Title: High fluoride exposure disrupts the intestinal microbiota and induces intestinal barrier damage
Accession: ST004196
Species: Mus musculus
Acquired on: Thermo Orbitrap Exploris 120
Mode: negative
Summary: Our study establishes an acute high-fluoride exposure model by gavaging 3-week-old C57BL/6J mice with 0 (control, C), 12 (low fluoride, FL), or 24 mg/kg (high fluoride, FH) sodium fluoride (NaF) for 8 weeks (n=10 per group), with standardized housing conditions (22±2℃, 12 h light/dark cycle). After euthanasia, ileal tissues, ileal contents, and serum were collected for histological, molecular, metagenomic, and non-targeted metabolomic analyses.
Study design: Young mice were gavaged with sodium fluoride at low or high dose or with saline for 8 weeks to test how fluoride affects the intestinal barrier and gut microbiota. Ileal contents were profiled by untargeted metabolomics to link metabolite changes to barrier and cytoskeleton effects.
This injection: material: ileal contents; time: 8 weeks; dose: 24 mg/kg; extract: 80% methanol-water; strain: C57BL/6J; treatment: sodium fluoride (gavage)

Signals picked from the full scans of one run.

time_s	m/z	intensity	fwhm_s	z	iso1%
39	253.0493	1.0e6	4	-	-
39	200.9675	1.0e6	3	-	-
39	507.1515	9.3e5	3	-	-
39	132.0412	7.9e5	3	-	-
39	303.0481	7.1e5	4	-	-
39	218.0259	6.9e5	2	-	-
39	253.0925	6.8e5	3	-	-
39	895.2691	6.8e5	3	-	-
39	333.0585	6.5e5	4	-	-
39	449.1496	6.3e5	2	-	-
39	829.1501	5.2e5	2	-	-
39	324.9834	4.8e5	3	-	-
39	88.0402	4.0e5	5	-	-
39	392.0856	3.0e6	2	-	-
39	135.0296	2.5e6	3	-	-
39	175.0469	2.2e6	4	-	-
39	418.1108	2.2e6	3	1	20
39	542.0846	2.0e6	3	-	-
39	124.9911	1.9e6	3	-	-
39	771.2396	1.7e6	3	-	-
39	82.9718	1.3e6	4	-	-
39	247.0585	1.2e6	3	-	-
39	264.0719	1.1e6	3	-	-
39	388.0736	1.1e6	1	-	-
39	201.0167	1.1e6	3	-	-
39	346.0715	9.8e5	3	-	-
39	451.1029	9.1e5	4	-	-
39	598.1649	8.9e5	4	-	-
39	297.0821	7.7e5	3	-	-
39	213.9845	7.5e5	2	-	-
39	406.1013	7.4e5	5	-	-
39	447.1346	7.3e5	4	-	-
39	535.1504	6.6e5	3	-	-
39	169.8336	6.5e5	3	-	-
39	203.7987	6.3e5	5	-	-
39	94.9806	6.1e5	6	-	-
39	386.1295	4.8e5	5	-	-
39	167.8363	4.3e5	2	-	-
39	580.1632	4.2e5	2	-	-
39	458.1148	4.0e5	4	-	-
39	258.9816	4.0e5	2	-	-
39	78.1323	4.0e5	3	-	-
39	189.0877	3.9e5	3	-	-
39	78.0221	3.9e5	3	-	-
39	689.1907	3.8e5	2	-	-
39	249.0551	3.7e5	5	-	-
39	157.0363	2.5e6	2	-	-
39	436.1120	2.3e6	3	-	-
39	164.8358	1.9e6	5	-	-
39	442.1192	1.7e6	3	-	-
39	198.8079	1.5e6	3	-	-
39	679.2151	1.5e6	3	1	52
39	345.0959	1.2e6	2	-	-
39	152.0020	1.0e6	4	-	-
39	196.0724	8.1e5	2	-	-
39	760.2181	7.3e5	3	-	-
39	554.1575	7.0e5	3	-	-
39	260.9796	6.1e5	2	-	-
39	933.2939	5.7e5	2	-	-
39	407.0950	5.6e5	5	-	-
39	209.0297	5.1e5	2	-	-
39	325.0308	5.1e5	2	-	-
39	669.2045	4.9e5	3	-	-
40	604.1718	3.1e6	3	-	-
40	317.0638	2.9e6	3	1	21
40	132.8676	2.4e6	3	-	-
40	187.0189	1.8e6	3	-	-
40	928.2771	1.8e6	3	1	30
40	866.1902	1.7e6	3	1	40
40	371.1186	8.9e5	2	-	-
40	200.8050	8.5e5	3	-	-
40	509.0752	7.9e5	3	-	-
40	673.1779	6.7e5	2	-	-
40	140.9860	6.2e5	2	-	-
40	708.2237	5.9e5	1	-	-
40	138.9704	5.5e5	3	-	-
40	78.9187	5.1e5	2	-	-
40	416.1400	5.0e5	4	-	-
40	521.1709	5.0e5	3	-	-
40	182.0123	4.4e5	1	-	-
40	80.9747	2.8e6	5	-	-
40	344.0742	2.7e6	3	1	21
40	671.1811	1.9e6	3	-	-
40	77.9106	1.5e6	3	-	-
40	129.0190	1.3e6	6	-	-
40	525.1201	1.0e6	2	-	-
40	974.3194	9.1e5	3	-	-
40	519.1556	8.8e5	2	-	-
40	361.0900	8.3e5	4	-	-
40	506.2094	7.3e5	2	-	-
40	409.0521	5.3e5	1	-	-
40	317.1092	4.8e5	4	-	-
40	574.1610	4.7e5	2	-	-
40	269.0540	3.8e5	2	-	-
40	182.0567	3.8e5	5	-	-
40	191.0193	2.2e6	4	-	-
40	134.8648	1.8e6	3	-	-
40	136.8626	1.0e6	4	-	-
40	202.0353	9.2e5	3	-	-
40	213.0168	8.9e5	5	-	-
